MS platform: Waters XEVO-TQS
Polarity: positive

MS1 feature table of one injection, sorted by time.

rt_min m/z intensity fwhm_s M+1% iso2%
4.01 161.584 1.5e6 35 - -
4.01 334.179 1.4e6 28 - -
4.01 358.953 1.4e6 35 - -
4.01 519.946 1.2e6 38 - -
4.01 333.923 1.1e6 47 - -
4.01 721.831 9.4e5 38 - -
4.06 161.841 2.0e6 22 - -
4.06 304.732 1.9e6 79 - -
4.06 305.436 1.5e6 54 - -
4.06 162.161 1.4e6 173 - -
4.06 334.499 1.4e6 28 - -
4.06 722.471 1.2e6 19 - -
4.06 337.124 1.1e6 19 - -
4.11 672.161 1.2e6 25 - -
4.11 334.243 1.1e6 47 - -
4.11 782.381 9.4e5 16 - -
4.11 563.922 8.7e5 47 - -
4.17 162.033 2.1e6 57 - -
4.22 361.578 1.5e6 44 - -
4.22 628.123 7.5e5 13 - -
4.27 336.996 8.4e5 25 - -
4.32 361.514 1.3e6 38 - -
4.32 797.871 1.2e6 25 - -
4.32 671.777 9.8e5 25 - -
4.32 804.399 9.0e5 28 - -
4.32 614.297 7.8e5 22 - -
4.38 797.359 1.4e6 63 - -
4.38 278.997 1.3e6 19 - -
4.38 520.010 1.2e6 28 - -
4.38 118.753 9.9e5 32 - -
4.38 520.202 9.2e5 35 - -
4.38 123.683 9.0e5 54 - -
4.43 783.277 1.1e6 32 - -
4.43 769.516 9.3e5 38 - -
4.43 476.291 6.8e5 16 - -
4.48 796.207 1.2e6 70 - -
4.48 564.114 1.1e6 25 - -
4.48 181.303 1.1e6 60 - -
4.48 783.597 8.3e5 19 - -
4.54 422.200 1.7e6 22 - -
4.54 797.295 1.4e6 54 - -
4.54 145.067 1.1e6 60 - -
4.54 162.289 9.2e5 19 - -
4.54 431.930 7.8e5 16 - -
4.59 782.125 1.4e6 28 - -
4.59 798.511 6.7e5 28 - -
4.64 797.487 1.8e6 22 - -
4.64 823.345 1.2e6 28 - -
4.64 431.994 1.1e6 32 - -
4.69 796.975 1.2e6 135 - -
4.69 823.409 1.0e6 44 - -
4.75 124.131 1.5e6 47 - -
4.75 118.497 1.5e6 70 - -
4.75 721.639 1.2e6 28 - -
4.75 564.178 9.6e5 22 - -
4.75 810.992 8.9e5 22 - -
4.75 822.961 8.8e5 38 - -
4.75 334.179 7.2e5 32 - -
4.80 797.423 1.5e6 41 - -
4.80 180.791 1.2e6 79 - -
4.80 822.449 1.1e6 35 - -
4.80 672.417 9.6e5 63 - -
4.85 823.089 1.4e6 25 - -
4.90 796.847 1.3e6 16 - -
4.90 577.364 1.3e6 28 - -
4.90 796.271 1.3e6 81 - -
4.90 672.481 1.1e6 25 - -
4.90 811.376 7.3e5 25 - -
4.96 797.167 1.4e6 179 - -
4.96 796.463 1.4e6 73 - -
4.96 810.736 1.0e6 22 - -
4.96 360.810 1.0e6 13 - -
4.96 334.499 9.7e5 35 - -
4.96 421.944 8.4e5 19 - -
4.96 782.125 7.4e5 22 - -
4.96 824.561 7.1e5 22 - -
4.96 797.807 6.6e5 19 - -
4.96 700.260 5.8e5 32 - -
5.01 180.919 1.4e6 66 - -
5.01 361.514 1.1e6 25 - -
5.01 797.615 9.8e5 66 - -
5.01 394.866 9.4e5 41 - -
5.01 145.131 7.1e5 44 - -
5.01 576.916 6.6e5 25 - -
5.06 797.103 1.4e6 70 - -
5.06 823.281 1.4e6 44 - -
5.06 361.642 1.4e6 25 - -
5.06 824.241 1.3e6 41 - -
5.06 796.399 1.2e6 38 - -
5.06 823.153 1.1e6 41 - -
5.06 823.473 1.1e6 119 - -
5.12 161.713 1.5e6 57 - -
5.12 520.010 1.0e6 94 - -
5.12 720.999 9.6e5 32 - -
5.17 305.564 1.6e6 41 - -
5.17 796.143 1.4e6 41 - -
5.17 796.655 1.0e6 28 - -
5.17 599.255 8.5e5 19 - -
5.17 564.050 7.5e5 19 - -
5.22 334.307 1.3e6 25 - -
5.22 824.433 1.3e6 16 - -
5.22 782.253 1.1e6 16 - -
5.27 784.558 1.6e6 32 - -
5.27 123.683 9.9e5 25 - -
5.33 162.289 1.2e6 22 - -
5.33 139.945 1.1e6 72 - -
5.33 304.860 1.0e6 100 - -
5.33 354.088 9.9e5 22 - -
5.33 782.765 9.6e5 22 - -
5.33 671.841 6.1e5 59 - -
5.38 564.370 1.2e6 22 - -
5.38 139.625 1.1e6 25 - -
5.38 796.911 1.0e6 47 - -
5.38 388.272 8.2e5 19 - -
5.43 782.957 7.5e5 47 - -
5.48 563.794 1.0e6 41 - -
5.48 422.200 8.6e5 41 - -
5.48 519.882 7.9e5 32 - -
5.48 783.597 7.2e5 13 - -
5.54 139.881 2.7e6 22 - -
5.54 370.156 2.1e6 28 - -
5.54 395.186 1.3e6 35 - -
5.54 783.405 1.3e6 25 - -
5.54 181.239 1.2e6 50 - -
5.54 394.866 1.1e6 22 - -
5.54 361.322 1.1e6 65 - -
5.54 178.678 1.0e6 31 - -
5.54 135.719 6.8e5 19 - -
5.59 348.839 4.9e6 9 - -
5.59 348.711 3.8e6 13 - -
5.59 349.095 3.7e6 16 - -
5.59 348.775 3.6e6 19 - -
5.59 349.159 3.3e6 19 - -
5.59 348.903 3.1e6 24 - -
5.59 349.351 2.4e6 13 - -
5.59 369.772 2.3e6 19 - -
5.59 135.847 1.9e6 31 - -
5.59 797.359 1.5e6 28 - -
5.59 140.009 1.2e6 38 - -
5.59 145.195 1.1e6 28 - -
5.59 150.317 1.0e6 31 - -
5.59 695.332 7.5e5 19 - -
5.64 369.964 2.2e6 16 - -
5.64 150.125 1.5e6 34 - -
5.64 119.137 1.2e6 43 - -
5.64 782.381 1.0e6 28 - -
5.64 369.516 1.0e6 24 - -
5.64 144.811 8.7e5 40 - -
5.64 628.059 7.0e5 34 - -
5.64 796.335 6.2e5 13 - -
5.64 371.372 5.4e5 22 - -
5.70 140.073 1.3e6 100 - -
5.70 672.225 1.3e6 32 - -
5.70 796.527 1.0e6 46 - -
5.70 149.804 1.0e6 28 - -
5.70 135.911 8.5e5 31 - -
5.70 369.452 7.7e5 16 - -
5.75 369.900 1.6e6 24 - -
5.75 796.591 1.5e6 50 - -
5.75 797.231 1.2e6 141 - -
5.75 796.143 8.7e5 31 - -
5.75 136.040 7.8e5 13 - -
5.80 180.983 1.4e6 84 - -
5.80 124.003 9.5e5 34 - -
5.85 797.807 1.2e6 40 - -
5.85 798.319 1.1e6 40 - -
5.85 361.514 1.1e6 24 - -
5.85 824.177 6.8e5 34 - -
5.94 344.998 1.2e6 15 - -
5.94 344.678 9.8e5 28 - -
5.94 823.793 8.2e5 28 - -
5.94 395.058 6.9e5 24 - -
6.00 123.683 1.3e6 21 - -
6.05 344.742 2.0e6 13 - -
6.05 360.810 1.6e6 94 - -
6.05 344.870 1.1e6 28 - -
6.05 361.578 9.4e5 28 - -
6.05 585.045 6.5e5 34 - -
6.10 563.730 1.5e6 32 - -
6.10 181.175 8.9e5 28 - -
6.10 422.264 7.8e5 34 - -
6.15 395.314 1.7e6 19 - -
6.21 124.067 9.3e5 22 - -
6.21 180.727 8.9e5 22 - -
6.26 720.935 9.0e5 22 - -
6.26 732.328 8.4e5 25 - -
6.26 394.738 6.4e5 28 - -
6.26 161.584 4.8e5 22 - -
6.31 823.217 1.7e6 31 - -
6.31 599.895 1.4e6 25 - -
6.36 395.250 9.5e5 41 - -
6.36 428.601 9.1e5 19 - -
6.36 149.996 9.0e5 51 - -
6.42 427.385 1.4e6 85 - -
6.47 161.841 8.4e5 35 - -
6.52 333.795 1.2e6 41 - -
6.52 304.732 7.8e5 28 - -
6.52 548.367 6.9e5 19 - -
6.58 563.922 9.4e5 22 - -
6.58 305.436 6.7e5 32 - -
